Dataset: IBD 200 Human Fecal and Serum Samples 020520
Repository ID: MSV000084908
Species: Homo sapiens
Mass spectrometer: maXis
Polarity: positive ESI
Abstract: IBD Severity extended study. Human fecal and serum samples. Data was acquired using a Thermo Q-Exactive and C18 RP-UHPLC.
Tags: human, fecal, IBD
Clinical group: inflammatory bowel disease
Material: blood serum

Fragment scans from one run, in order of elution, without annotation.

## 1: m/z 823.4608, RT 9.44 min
m/z (Th)  int
86.096  0.09
89.058  0.08
101.056  0.03
103.075  0.03
133.085  0.08
145.126  0.04
146.982  0.39
147.098  0.03
184.073  0.52
185.081  0.04
205.138  0.03
239.238  0.03
305.979  0.43
306.984  0.07
315.185  0.03
478.332  0.06
513.250  0.04
623.506  0.16
645.484  0.79
646.489  0.15
663.475  0.03
765.581  0.03
769.473  1.00
770.475  0.15
806.553  0.04
820.668  0.10
821.654  0.05
823.461  0.11

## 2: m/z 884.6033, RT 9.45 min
m/z (Th)  int
99.081  0.01
103.080  0.02
133.086  0.02
184.070  0.02
191.125  0.02
266.992  0.01
365.112  0.01
518.487  0.01
605.512  0.01
645.488  0.02
646.484  0.01
722.501  0.01
723.531  0.03
769.474  0.05
770.472  0.01
828.547  0.16
829.551  0.13
830.557  0.02
881.811  0.02
882.695  0.01
884.603  1.00

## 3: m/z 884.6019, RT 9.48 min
m/z (Th)  int
73.030  0.01
89.059  0.01
123.043  0.01
129.090  0.01
145.127  0.01
147.100  0.01
151.092  0.01
184.074  0.02
284.002  0.01
467.251  0.01
623.500  0.01
645.483  0.01
745.482  0.01
769.477  0.03
770.466  0.01
828.550  0.08
829.543  0.03
830.558  0.01
852.578  0.01
884.602  1.00

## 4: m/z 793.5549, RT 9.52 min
m/z (Th)  int
87.042  0.03
89.059  0.04
93.071  0.03
95.084  0.04
104.110  0.03
119.085  0.03
133.083  0.04
133.101  0.03
137.132  0.03
147.100  0.05
184.073  0.61
185.079  0.04
264.280  0.04
305.978  0.03
341.305  0.06
354.280  0.07
385.277  0.03
505.311  0.03
577.359  0.03
651.531  1.00
652.532  0.51
653.546  0.12
654.539  0.04
664.469  0.14
665.465  0.04
723.532  0.12
724.533  0.05
789.605  0.03

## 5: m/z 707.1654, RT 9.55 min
m/z (Th)  int
184.073  1.00
185.077  0.12
186.079  0.04
707.164  0.16

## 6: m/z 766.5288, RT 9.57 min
m/z (Th)  int
89.059  0.11
103.075  0.08
133.086  0.08
146.982  0.06
184.074  1.00
185.076  0.04
191.128  0.05
284.816  0.03
351.178  0.03
381.182  0.03
464.318  0.03
495.300  0.04
505.328  0.03
541.474  0.04
561.487  0.07
583.465  0.12
584.462  0.08
599.456  0.03
622.495  0.05
623.499  0.04
625.522  0.03
627.528  0.21
628.537  0.07
632.720  0.03
686.925  0.04
707.456  0.12
763.499  0.04
766.532  0.12

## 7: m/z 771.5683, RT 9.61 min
m/z (Th)  int
89.059  0.03
131.105  0.02
133.085  0.04
146.980  0.03
151.082  0.02
161.117  0.02
184.073  1.00
185.076  0.03
210.990  0.02
387.290  0.02
395.252  0.02
502.324  0.03
601.481  0.02
627.526  0.11
628.539  0.09
631.484  0.02
633.537  0.02
729.473  0.05
730.469  0.02
731.496  0.05
769.672  0.07
771.578  0.05

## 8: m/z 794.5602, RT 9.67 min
m/z (Th)  int
89.059  0.06
90.974  0.04
101.094  0.05
103.076  0.14
133.083  0.08
145.122  0.05
146.981  0.05
147.099  0.05
157.101  0.05
184.073  1.00
185.075  0.05
367.171  0.07
649.499  0.05
649.543  0.05
651.536  0.46
652.535  0.40
653.536  0.10
658.521  0.04
664.465  0.08
723.539  0.13
724.531  0.07
733.485  0.07
734.476  0.04
738.540  0.06
791.527  0.04
791.607  0.06
792.549  0.12
794.559  0.11

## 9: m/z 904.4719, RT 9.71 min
m/z (Th)  int
59.064  0.07
89.046  0.05
103.074  0.08
177.112  0.08
206.052  0.08
305.978  1.00
306.978  0.12
339.145  0.07
433.291  0.05
543.178  0.07
602.255  0.15
766.530  0.09
778.548  0.06
802.525  0.10
902.456  0.08
904.473  0.82

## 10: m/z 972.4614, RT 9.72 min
m/z (Th)  int
146.981  0.05
184.074  0.07
222.157  0.04
309.171  0.04
621.475  0.07
632.637  0.04
723.525  0.04
745.468  0.10
746.467  0.05
804.546  1.00
805.546  0.60
806.557  0.16
807.570  0.05
828.550  0.10
829.553  0.06
854.549  0.04

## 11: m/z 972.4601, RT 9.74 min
m/z (Th)  int
89.060  0.03
184.073  0.03
621.484  0.03
622.479  0.03
632.626  0.04
745.477  0.17
746.471  0.04
804.543  1.00
805.456  0.03
805.547  0.43
806.546  0.14
807.557  0.05
808.577  0.03
828.556  0.03
830.567  0.03

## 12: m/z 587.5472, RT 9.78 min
m/z (Th)  int
123.045  0.04
253.134  0.02
387.205  0.02
478.333  0.02
558.024  0.01
585.452  0.02
587.545  1.00

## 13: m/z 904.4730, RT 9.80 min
m/z (Th)  int
103.076  0.05
104.104  0.05
289.986  0.06
303.988  0.05
305.979  1.00
306.984  0.12
310.069  0.03
480.323  0.03
522.292  0.02
587.214  0.03
602.247  0.11
603.245  0.03
803.552  0.04
804.555  0.03
902.473  0.04
904.471  0.95

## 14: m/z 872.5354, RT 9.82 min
m/z (Th)  int
86.097  0.04
89.059  0.03
125.001  0.02
133.082  0.05
184.073  0.11
478.323  0.04
526.331  0.07
587.366  0.02
600.507  0.04
621.483  0.09
745.473  0.18
746.472  0.09
747.475  0.03
804.541  1.00
805.551  0.35
806.549  0.16
872.530  0.03

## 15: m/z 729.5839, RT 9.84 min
m/z (Th)  int
95.085  0.03
146.980  0.06
184.035  0.03
184.073  1.00
185.077  0.05
191.127  0.02
251.125  0.02
279.275  0.03
309.196  0.02
310.307  0.02
337.272  0.20
363.288  0.10
364.284  0.03
403.238  0.02
545.449  0.03
545.502  0.02
585.528  0.03
589.507  0.04
667.493  0.02
668.491  0.04
685.431  0.05
686.421  0.04
726.484  0.02
727.370  0.02
727.434  0.02
727.542  0.03
727.587  0.02
729.585  0.03

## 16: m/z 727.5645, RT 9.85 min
m/z (Th)  int
81.072  0.04
86.094  0.03
133.086  0.03
146.982  0.05
177.110  0.03
184.073  1.00
185.075  0.08
197.077  0.04
279.268  0.06
311.144  0.03
337.271  0.23
338.273  0.08
363.287  0.16
364.291  0.03
438.292  0.03
524.471  0.03
540.468  0.06
585.521  0.07
587.534  0.04
665.469  0.06
666.475  0.08
668.480  0.03
685.422  0.04
686.436  0.05
723.543  0.05
724.552  0.24
725.556  0.07
727.560  0.07

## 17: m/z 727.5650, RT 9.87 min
m/z (Th)  int
86.094  0.04
89.058  0.06
101.061  0.03
124.999  0.05
163.148  0.03
169.081  0.03
184.073  1.00
185.076  0.10
191.123  0.03
253.104  0.03
279.269  0.05
337.272  0.23
339.293  0.03
363.286  0.14
364.257  0.07
364.287  0.14
381.185  0.03
423.268  0.04
478.323  0.03
541.468  0.05
561.380  0.03
585.521  0.08
665.453  0.08
666.484  0.06
669.438  0.04
685.432  0.10
724.552  0.08
727.566  0.04

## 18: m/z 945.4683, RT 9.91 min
m/z (Th)  int
184.073  0.47
213.061  0.05
324.997  0.12
365.153  0.06
381.182  0.06
479.263  0.06
621.487  0.14
622.455  0.08
745.468  0.21
746.471  0.15
747.493  0.08
782.511  0.06
782.564  0.44
783.558  0.14
784.568  0.05
804.541  1.00
805.543  0.51
806.553  0.22
807.553  0.07
904.474  0.11
943.620  0.05

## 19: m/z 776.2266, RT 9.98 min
m/z (Th)  int
89.062  0.06
184.072  1.00
223.063  0.14
225.055  0.04
281.048  0.11
297.082  0.15
298.084  0.07
299.062  0.05
355.067  0.31
356.069  0.08
357.066  0.07
359.019  0.04
371.100  0.79
372.100  0.26
373.098  0.15
385.276  0.11
386.284  0.05
429.084  0.11
430.086  0.08
431.080  0.04
445.117  0.30
446.110  0.06
447.111  0.06
503.104  0.10
504.102  0.06
519.133  0.07
772.557  0.05
773.564  0.03

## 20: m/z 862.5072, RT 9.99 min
m/z (Th)  int
146.980  0.04
184.072  0.06
190.907  0.03
302.845  0.03
445.277  0.03
478.321  0.03
600.501  0.03
621.482  0.16
622.483  0.05
623.478  0.02
745.475  0.35
746.476  0.11
747.477  0.04
751.568  0.03
804.547  1.00
805.549  0.44
806.551  0.09
807.557  0.04
859.596  0.03
862.499  0.10

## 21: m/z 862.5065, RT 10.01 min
m/z (Th)  int
146.979  0.05
177.111  0.05
184.073  0.10
288.188  0.06
542.467  0.04
599.501  0.04
600.494  0.04
615.474  0.05
621.481  0.28
622.494  0.04
745.476  0.35
746.471  0.18
804.544  1.00
805.545  0.60
806.546  0.18
807.561  0.04
862.499  0.16

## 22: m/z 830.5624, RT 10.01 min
m/z (Th)  int
86.095  0.04
146.980  0.09
148.984  0.06
184.072  1.00
185.076  0.14
191.126  0.05
233.135  0.04
251.129  0.05
264.267  0.09
305.981  0.06
526.323  0.08
618.609  0.06
625.512  0.06
630.618  0.07
645.488  0.12
646.478  0.11
647.497  0.18
648.493  0.14
652.603  0.04
721.483  0.05
769.480  0.09
770.474  0.04
771.493  0.33
772.485  0.23
773.486  0.08
828.413  0.04
828.551  0.16
830.561  0.54

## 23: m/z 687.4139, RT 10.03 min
m/z (Th)  int
119.955  0.06
143.095  0.05
184.074  0.19
218.059  0.04
233.801  0.04
237.107  0.04
311.146  0.04
385.199  0.04
391.173  0.04
414.296  0.09
415.306  0.05
685.337  0.09
685.433  0.27
685.515  0.05
685.585  0.07
687.409  1.00

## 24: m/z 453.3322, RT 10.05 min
m/z (Th)  int
123.042  0.16
152.080  0.05
179.098  0.07
187.035  1.00
188.040  0.06
238.117  0.07
338.142  0.06
417.331  0.06
453.329  0.18

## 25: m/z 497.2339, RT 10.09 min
m/z (Th)  int
123.038  0.05
181.080  0.04
184.889  0.05
187.035  1.00
188.039  0.16
191.071  0.05
209.075  0.06
217.099  0.04
235.125  0.04
237.111  0.08
323.141  0.04
325.157  0.04
367.180  0.04
437.202  0.04
453.330  0.10
454.341  0.07
467.312  0.04
494.301  0.04
494.562  0.06
495.226  0.04

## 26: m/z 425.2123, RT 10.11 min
m/z (Th)  int
83.087  0.03
85.100  0.05
109.100  0.06
119.085  0.04
123.119  0.03
131.086  0.03
135.081  0.16
137.097  0.12
149.096  0.19
162.065  0.05
163.109  0.25
165.090  1.00
175.107  0.06
176.079  0.04
177.090  0.24
179.105  0.04
187.110  0.07
191.105  0.29
201.128  0.08
205.122  0.17
205.159  0.03
215.143  0.03
219.136  0.12
229.159  0.03
233.154  0.07
237.109  0.03
317.249  0.04
349.156  0.03

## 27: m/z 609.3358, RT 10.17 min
m/z (Th)  int
142.939  0.07
162.906  0.05
209.076  0.11
286.014  0.06
307.155  0.07
323.176  0.06
423.202  0.05
467.287  0.05
607.317  0.05
607.430  0.05
609.332  1.00

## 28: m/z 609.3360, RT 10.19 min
m/z (Th)  int
191.106  0.07
195.097  0.05
265.103  0.06
279.160  0.08
295.156  0.06
299.056  0.05
340.163  0.05
355.069  0.05
365.161  0.06
501.430  0.05
607.339  0.06
609.335  1.00

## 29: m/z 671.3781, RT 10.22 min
m/z (Th)  int
184.069  0.08
190.900  0.04
197.078  0.03
358.145  0.03
381.200  0.03
482.049  0.07
669.326  0.10
669.429  0.05
669.540  0.03
669.585  0.05
671.375  1.00

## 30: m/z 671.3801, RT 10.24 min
m/z (Th)  int
85.067  0.03
123.081  0.03
184.073  0.13
197.078  0.03
291.161  0.03
293.145  0.03
295.147  0.03
324.197  0.03
351.170  0.02
668.452  0.03
669.327  0.05
671.376  1.00

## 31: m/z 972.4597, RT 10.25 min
m/z (Th)  int
146.980  0.03
237.114  0.03
621.475  0.06
745.474  0.14
746.474  0.09
747.469  0.03
748.486  0.03
775.243  0.03
804.540  1.00
805.548  0.35
806.542  0.11
808.581  0.03
830.555  0.07
831.574  0.04

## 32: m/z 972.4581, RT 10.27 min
m/z (Th)  int
184.071  0.08
478.323  0.05
745.468  0.19
746.471  0.10
804.547  1.00
805.545  0.79
806.548  0.27
830.562  0.06

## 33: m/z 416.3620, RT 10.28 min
m/z (Th)  int
80.947  0.11
105.067  0.05
119.084  0.07
150.066  0.51
151.074  1.00
152.078  0.33
153.084  0.06
159.080  0.05
163.075  0.08
177.087  0.09
191.107  0.22
192.108  0.05
205.119  0.06
416.363  0.27

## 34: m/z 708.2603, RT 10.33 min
m/z (Th)  int
59.049  0.03
123.039  0.04
133.086  0.03
184.072  0.46
237.106  0.03
425.144  0.03
451.370  0.03
495.271  0.04
552.323  0.03
651.196  0.07
652.462  0.04
667.231  1.00
668.235  0.44
669.228  0.62
669.367  0.03
670.230  0.15
671.174  0.03
671.224  0.07
705.475  0.04
706.477  0.03
708.252  0.07

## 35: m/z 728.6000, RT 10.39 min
m/z (Th)  int
123.039  0.07
137.055  0.06
146.975  0.05
184.072  1.00
236.232  0.12
252.268  0.05
264.267  0.37
265.265  0.09
282.271  0.05
284.288  0.04
293.096  0.04
297.124  0.04
363.284  0.04
530.526  0.09
531.518  0.04
548.529  0.14
549.536  0.07
586.154  0.04
606.537  0.04
670.448  0.04
685.438  0.17
686.439  0.15
687.432  0.05
710.582  0.09
725.344  0.04
725.602  0.04
726.489  0.04
726.560  0.04

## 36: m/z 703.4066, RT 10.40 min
m/z (Th)  int
184.072  1.00
185.075  0.05
207.095  0.04
223.057  0.04
237.111  0.05
269.137  0.04
341.013  0.03
367.177  0.03
379.138  0.03
381.172  0.03
465.224  0.03
481.243  0.04
483.227  0.03
497.278  0.04
607.383  0.05
631.297  0.04
635.439  0.03
645.365  0.12
647.337  0.05
671.378  0.40
672.374  0.30
673.372  0.04
685.397  0.05
700.395  0.04
700.589  0.03
701.382  0.05
701.415  0.06
703.398  0.25

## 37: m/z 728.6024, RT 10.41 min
m/z (Th)  int
86.094  0.03
124.998  0.05
184.072  1.00
197.075  0.04
236.235  0.13
237.237  0.05
252.268  0.04
264.267  0.40
265.267  0.20
266.276  0.04
339.151  0.03
425.207  0.03
530.530  0.03
532.521  0.03
548.532  0.10
549.544  0.09
559.437  0.03
586.523  0.03
685.427  0.28
686.436  0.09
710.588  0.06
711.590  0.06
725.595  0.03

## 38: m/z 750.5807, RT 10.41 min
m/z (Th)  int
113.132  0.06
146.980  0.07
184.072  0.10
279.031  0.05
279.149  0.06
311.141  0.05
389.307  0.11
467.236  0.06
538.870  0.06
571.471  0.06
691.488  0.06
695.452  0.08
747.661  0.06
748.500  0.07
750.574  1.00

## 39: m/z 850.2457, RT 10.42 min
m/z (Th)  int
149.044  0.06
184.072  0.07
221.084  0.05
223.062  0.17
281.048  0.14
282.048  0.06
285.006  0.07
297.080  0.17
299.060  0.14
300.062  0.04
301.057  0.05
341.014  0.10
343.014  0.05
355.065  1.00
356.068  0.31
357.069  0.24
358.069  0.05
359.026  0.16
360.024  0.07
371.097  0.51
372.098  0.28
373.095  0.15
374.095  0.04
429.083  0.31
430.080  0.08
431.084  0.08
445.115  0.25
446.120  0.08

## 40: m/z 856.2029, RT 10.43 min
m/z (Th)  int
184.074  0.20
223.083  0.06
281.048  0.14
282.049  0.07
284.040  0.08
298.083  0.06
299.058  0.12
300.062  0.09
343.021  0.07
355.065  0.34
356.064  0.23
357.064  0.54
358.063  0.12
359.062  0.06
361.018  0.08
371.098  0.21
372.100  0.19
373.096  0.24
374.097  0.09
429.080  0.07
430.083  0.16
431.084  0.13
432.083  0.08
445.121  0.06
446.117  0.06
447.117  0.11
854.566  0.07
856.198  1.00

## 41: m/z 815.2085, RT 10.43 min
m/z (Th)  int
184.072  0.90
185.073  0.15
221.083  0.08
239.091  0.14
264.267  1.00
265.272  0.39
281.049  0.16
282.279  0.21
285.010  0.07
299.060  0.27
300.057  0.12
341.015  0.09
355.067  0.77
356.064  0.13
357.063  0.12
358.066  0.08
415.032  0.13
417.037  0.08
478.326  0.08
505.111  0.07
614.627  0.10
632.631  0.34
633.630  0.18
782.566  0.07
794.676  0.33
795.695  0.18
812.516  0.14
813.674  0.09

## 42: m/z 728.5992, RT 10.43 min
m/z (Th)  int
124.998  0.07
184.072  1.00
185.075  0.12
264.266  0.21
367.170  0.05
502.232  0.04
530.516  0.05
548.536  0.04
669.411  0.04
685.428  0.31
686.422  0.10
687.422  0.05
690.974  0.05
710.590  0.05

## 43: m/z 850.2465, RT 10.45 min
m/z (Th)  int
149.042  0.17
184.072  0.18
223.061  0.51
224.062  0.12
239.093  0.13
281.050  0.16
297.079  0.21
299.058  0.23
341.018  0.09
342.016  0.10
343.018  0.08
355.067  0.72
356.064  0.24
357.067  0.15
359.023  0.14
361.018  0.09
371.097  1.00
372.100  0.26
373.096  0.21
416.021  0.08
429.086  0.24
430.083  0.23
431.078  0.13
445.113  0.27
446.115  0.10
448.132  0.07
503.096  0.12
848.549  0.10

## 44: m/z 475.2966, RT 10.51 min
m/z (Th)  int
95.084  0.03
109.099  0.02
121.012  0.05
123.115  0.03
137.004  0.02
147.114  0.03
163.070  0.02
251.044  1.00
252.046  0.10
253.046  0.03
269.052  0.03
307.105  0.38
308.109  0.07
363.168  0.35
364.171  0.04
419.231  0.04
473.381  0.02

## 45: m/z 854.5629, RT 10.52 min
m/z (Th)  int
69.070  0.06
133.085  0.10
184.072  1.00
185.075  0.06
211.091  0.06
356.064  0.06
446.114  0.05
854.562  0.14

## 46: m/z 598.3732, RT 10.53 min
m/z (Th)  int
123.078  0.05
124.086  1.00
125.089  0.09
164.980  0.04
179.001  0.12
181.082  0.06
191.067  0.06
213.004  0.05
253.146  0.05
309.168  0.05
325.173  0.04
335.186  0.05
349.197  0.05
595.258  0.04
595.388  0.06
596.274  0.06
596.322  0.05

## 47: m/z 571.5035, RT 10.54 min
m/z (Th)  int
123.042  0.07
162.904  0.07
179.066  0.06
184.070  0.06
193.086  0.06
194.082  0.05
197.076  0.07
209.076  0.05
429.365  0.10
569.305  0.36
569.372  0.07
569.479  0.08
571.499  1.00

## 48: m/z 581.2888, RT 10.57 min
m/z (Th)  int
123.040  0.07
186.062  0.03
196.139  0.03
217.058  0.03
221.115  0.03
237.107  0.03
253.100  0.03
266.281  0.13
267.286  0.06
291.163  0.04
312.324  0.06
337.160  0.05
435.257  0.03
452.357  1.00
453.360  0.31
454.362  0.08
461.273  0.03
578.647  0.03
579.296  0.03

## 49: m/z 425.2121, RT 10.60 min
m/z (Th)  int
81.071  0.06
95.084  0.06
97.100  0.05
125.060  0.10
135.077  0.05
137.094  0.07
149.096  0.15
159.113  0.06
162.067  0.05
163.075  0.06
163.111  0.19
164.086  0.06
165.089  1.00
166.090  0.06
177.087  0.16
179.064  0.06
179.099  0.06
181.083  0.08
191.103  0.17
195.093  0.07
203.099  0.06
205.121  0.15
219.098  0.09
237.107  0.17
249.101  0.05
345.154  0.05
365.198  0.06
422.192  0.07

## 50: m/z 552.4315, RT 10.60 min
m/z (Th)  int
95.085  0.03
105.068  0.04
109.101  0.04
119.083  0.05
121.099  0.05
135.118  0.03
137.059  0.04
145.102  0.06
153.089  0.04
157.097  0.04
158.105  0.04
159.120  0.05
169.095  0.05
170.101  0.05
171.115  0.03
175.145  0.07
183.116  0.07
197.080  0.03
197.136  0.04
209.127  0.05
211.143  0.06
224.059  0.04
235.136  0.04
237.108  0.04
311.146  0.05
337.173  0.03
549.261  0.03
550.622  1.00

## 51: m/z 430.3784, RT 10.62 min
m/z (Th)  int
121.064  0.03
136.088  0.07
137.094  0.04
149.096  0.07
151.072  0.02
159.116  0.05
163.108  0.07
164.083  0.30
165.089  1.00
166.093  0.05
167.069  0.03
173.095  0.02
175.112  0.04
177.091  0.07
189.087  0.02
191.102  0.07
192.111  0.02
205.120  0.08
206.125  0.02
371.180  0.02
387.170  0.02
430.373  0.16
